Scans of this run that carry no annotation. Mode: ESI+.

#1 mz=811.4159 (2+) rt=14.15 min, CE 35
736.542=100; 680.570=29; 679.826=29; 788.131=21; 1164.530=16; 737.498=16; 723.051=9; 793.101=9; 1165.514=9; 666.482=8; 722.404=7; 1065.433=7; 801.706=7; 1221.563=6; 665.779=6; 794.063=5; 1066.468=5; 789.080=4

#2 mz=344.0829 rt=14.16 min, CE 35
179.026=100; 178.087=66; 148.980=50; 103.096=5; 160.006=5

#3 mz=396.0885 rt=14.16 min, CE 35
306.044=100; 177.092=24; 267.125=17; 266.218=7; 209.045=4

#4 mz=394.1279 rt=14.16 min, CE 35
265.043=100; 248.089=13; 229.993=6; 319.144=5; 247.214=5; 330.124=4

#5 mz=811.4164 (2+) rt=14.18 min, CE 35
736.613=100; 680.084=47; 737.474=17; 1164.505=16; 788.117=14; 722.618=12; 681.106=10; 1165.540=10; 793.462=7; 1065.530=7; 666.575=7; 1221.577=6; 665.831=6; 1166.487=5; 1066.633=5; 1222.600=4; 802.077=4

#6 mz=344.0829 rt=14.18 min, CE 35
179.046=100; 178.092=68; 149.031=51; 103.099=5; 160.076=5

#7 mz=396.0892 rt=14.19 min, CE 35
306.053=100; 176.987=24; 267.147=14; 266.246=7

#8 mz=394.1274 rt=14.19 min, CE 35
265.069=100; 248.126=13; 230.012=7; 247.123=5; 319.186=4; 162.104=4

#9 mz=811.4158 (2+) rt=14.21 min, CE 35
737.110=100; 736.369=100; 680.583=58; 679.821=41; 788.140=32; 1164.484=28; 722.601=21; 666.135=21; 1165.566=18; 1065.524=14; 793.114=11; 801.778=11; 1221.522=10; 728.135=9; 793.785=8; 1222.547=7; 789.182=7; 994.455=7

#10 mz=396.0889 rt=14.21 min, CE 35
306.110=100; 177.096=26; 266.940=15

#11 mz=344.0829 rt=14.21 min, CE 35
179.016=100; 178.079=66; 148.987=47; 103.046=5; 160.078=5

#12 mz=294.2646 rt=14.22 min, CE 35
249.028=100; 277.096=12; 275.971=7; 179.033=6

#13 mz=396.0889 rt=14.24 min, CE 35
306.007=100; 177.017=26; 266.995=14; 209.042=5

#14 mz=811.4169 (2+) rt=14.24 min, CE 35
736.614=100; 679.904=29; 680.510=25; 1164.582=17; 737.557=13; 666.086=13; 722.598=12; 788.659=12; 787.845=12; 1165.541=10; 801.767=7; 1065.568=7; 1221.545=6; 793.139=6; 1222.528=4; 794.140=4

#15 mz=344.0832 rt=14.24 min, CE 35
179.011=100; 178.027=61; 149.084=49; 102.980=5; 160.048=5

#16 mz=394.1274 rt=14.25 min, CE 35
265.041=100; 248.153=9; 230.087=6; 247.217=5; 319.171=4

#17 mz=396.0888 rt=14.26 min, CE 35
306.047=100; 177.035=27; 267.022=13; 160.114=5; 208.926=5

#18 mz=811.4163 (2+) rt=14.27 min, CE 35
736.578=100; 680.078=48; 788.117=19; 1164.564=17; 681.072=16; 666.070=13; 737.344=13; 722.654=12; 1165.596=9; 793.099=9; 1221.537=7; 801.970=6; 789.176=6; 1065.465=6; 1066.543=5; 737.995=5; 994.407=5; 1166.702=4

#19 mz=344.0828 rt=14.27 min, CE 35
179.044=100; 178.103=57; 149.029=48; 103.126=5

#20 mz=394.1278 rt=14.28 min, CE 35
265.051=100; 248.047=11; 229.973=7; 330.230=6; 247.166=4

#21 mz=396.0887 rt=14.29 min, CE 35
306.060=100; 177.108=24; 266.957=13; 209.056=4

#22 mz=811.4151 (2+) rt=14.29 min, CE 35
737.062=100; 736.304=95; 680.510=47; 679.814=38; 788.087=31; 1164.524=27; 722.555=17; 1165.570=15; 1065.523=12; 1222.508=11; 1221.512=11; 666.569=11; 801.722=10; 665.852=10; 793.183=10; 794.112=9; 994.405=7; 1166.574=6

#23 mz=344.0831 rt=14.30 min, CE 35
178.981=100; 177.986=58; 148.996=44; 160.066=5; 103.088=5

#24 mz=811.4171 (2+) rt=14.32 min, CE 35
736.574=100; 680.079=43; 737.491=19; 1164.484=15; 788.621=11; 680.985=11; 1165.484=11; 787.839=10; 722.341=9; 793.266=8; 1065.480=8; 723.104=8; 665.760=7; 666.560=7; 1221.639=6; 802.150=5; 727.675=4

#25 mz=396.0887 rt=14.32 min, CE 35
306.037=100; 177.025=25; 267.048=15; 266.162=5

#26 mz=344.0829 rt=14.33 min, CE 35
179.058=100; 178.093=59; 149.078=46; 103.140=4; 160.036=4

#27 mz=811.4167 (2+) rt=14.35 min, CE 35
736.568=100; 680.085=47; 1164.479=16; 737.503=16; 788.112=15; 680.989=11; 1165.572=10; 665.772=9; 666.503=9; 793.206=7; 1221.608=7; 722.415=7; 723.216=7; 1065.454=7; 801.793=5; 1066.500=5; 727.736=4; 788.937=4

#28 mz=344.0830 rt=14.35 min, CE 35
178.985=100; 178.019=58; 149.071=48; 103.086=6; 160.108=5

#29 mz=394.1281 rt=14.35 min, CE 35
265.047=100; 248.021=13; 330.200=8; 229.963=7; 247.155=5; 319.111=4

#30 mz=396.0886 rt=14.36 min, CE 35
306.066=100; 267.034=35; 177.134=30; 266.084=19; 265.040=11; 209.087=5; 331.235=4

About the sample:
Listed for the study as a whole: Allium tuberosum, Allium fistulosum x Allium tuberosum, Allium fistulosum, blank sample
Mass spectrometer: LTQ-FT (Thermo Fisher Scientific)
Sample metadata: cultivar: Nakamidori; tissue: leaf; organism: Allium fistulosum x Allium tuberosum
Title: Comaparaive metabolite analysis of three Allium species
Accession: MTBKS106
